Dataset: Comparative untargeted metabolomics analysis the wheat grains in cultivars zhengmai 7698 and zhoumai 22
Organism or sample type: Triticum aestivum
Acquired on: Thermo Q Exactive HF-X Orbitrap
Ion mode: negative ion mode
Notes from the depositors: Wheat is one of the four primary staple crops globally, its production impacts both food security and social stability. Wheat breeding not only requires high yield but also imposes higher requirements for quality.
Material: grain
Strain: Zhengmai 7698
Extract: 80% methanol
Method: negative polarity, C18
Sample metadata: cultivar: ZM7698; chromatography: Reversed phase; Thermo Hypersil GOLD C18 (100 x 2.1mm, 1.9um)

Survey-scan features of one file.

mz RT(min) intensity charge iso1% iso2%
251.129 5.74 1.2e6 - - -
182.987 5.75 6.0e6 - - -
223.061 5.75 5.9e6 - - -
171.066 5.75 5.5e6 - - -
202.993 5.75 4.9e6 - - -
197.003 5.75 4.6e6 - - -
359.208 5.75 4.5e6 - - -
437.203 5.75 2.3e6 - - -
135.005 5.75 2.1e6 - - -
203.129 5.75 2.1e6 - - -
271.155 5.75 2.0e6 - - -
227.013 5.75 2.0e6 - - -
345.038 5.75 1.2e6 - - -
279.091 5.76 3.3e6 - - -
127.075 5.76 2.9e6 - - -
371.078 5.76 2.7e6 - - -
147.005 5.76 1.9e6 - - -
191.013 5.76 1.9e6 - - -
621.220 5.76 1.8e6 - - -
319.140 5.76 1.4e6 - - -
363.027 5.77 2.7e6 - - -
577.324 5.77 2.4e6 - - -
1272.215 5.77 2.0e6 - - -
317.197 5.77 1.4e6 - - -
241.144 5.77 1.2e6 - - -
292.011 5.77 1.1e6 - - -
230.989 5.78 7.7e6 - - -
305.023 5.78 6.5e6 - - -
321.017 5.78 5.4e6 - - -
681.371 5.78 5.4e6 1 38 -
349.012 5.78 4.5e6 - - -
679.356 5.78 4.3e6 1 34 -
164.996 5.78 3.5e6 - - -
345.229 5.78 3.5e6 - - -
325.108 5.78 3.2e6 - - -
767.372 5.78 2.6e6 - - -
331.119 5.78 2.1e6 - - -
1271.881 5.78 1.8e6 - - -
677.340 5.78 1.8e6 - - -
695.402 5.78 1.8e6 - - -
1272.550 5.78 1.7e6 - - -
1253.209 5.78 1.6e6 - - -
210.982 5.78 1.4e6 - - -
721.367 5.78 1.4e6 - - -
289.011 5.78 5.6e6 - - -
367.002 5.78 4.4e6 - - -
235.000 5.78 4.2e6 - - -
253.010 5.78 3.2e6 - - -
217.009 5.78 2.0e6 - - -
357.192 5.78 1.5e6 - - -
297.113 5.78 1.4e6 - - -
449.203 5.78 1.4e6 - - -
509.261 5.79 5.4e6 1 24 -
178.992 5.79 4.8e6 - - -
198.998 5.79 4.8e6 - - -
263.129 5.79 3.5e6 - - -
175.097 5.79 2.3e6 - - -
723.382 5.79 2.2e6 - - -
197.118 5.79 1.7e6 - - -
295.072 5.79 1.3e6 - - -
343.083 5.79 1.1e6 - - -
377.044 5.79 1.1e6 - - -
601.286 5.79 1.0e6 - - -
373.088 5.80 4.5e6 - - -
381.018 5.80 4.0e6 - - -
375.166 5.80 3.7e6 - - -
287.032 5.80 3.2e6 - - -
221.003 5.80 3.1e6 - - -
441.076 5.80 3.1e6 - - -
375.104 5.80 2.9e6 - - -
193.008 5.80 2.6e6 - - -
499.233 5.80 2.5e6 - - -
531.281 5.80 2.3e6 - - -
355.083 5.80 2.2e6 - - -
395.034 5.80 2.0e6 - - -
123.080 5.80 2.0e6 - - -
443.092 5.80 1.7e6 - - -
765.357 5.80 1.7e6 - - -
175.112 5.80 1.6e6 - - -
509.063 5.80 1.5e6 - - -
297.037 5.80 1.2e6 - - -
190.993 5.81 3.7e6 - - -
200.997 5.81 2.3e6 - - -
260.980 5.81 2.2e6 - - -
138.019 5.81 2.2e6 - - -
385.187 5.81 1.2e6 - - -
459.224 5.81 1.2e6 - - -
220.984 5.82 5.9e6 - - -
248.979 5.82 5.5e6 - - -
140.995 5.82 3.0e6 - - -
185.002 5.82 2.6e6 - - -
125.096 5.83 8.1e6 - - -
319.001 5.83 6.4e6 - - -
210.999 5.83 5.6e6 - - -
345.054 5.83 4.6e6 - - -
265.106 5.83 4.0e6 - - -
283.020 5.83 2.5e6 - - -
271.050 5.83 1.9e6 - - -
538.333 5.83 1.6e6 - - -
335.033 5.84 2.6e6 - - -
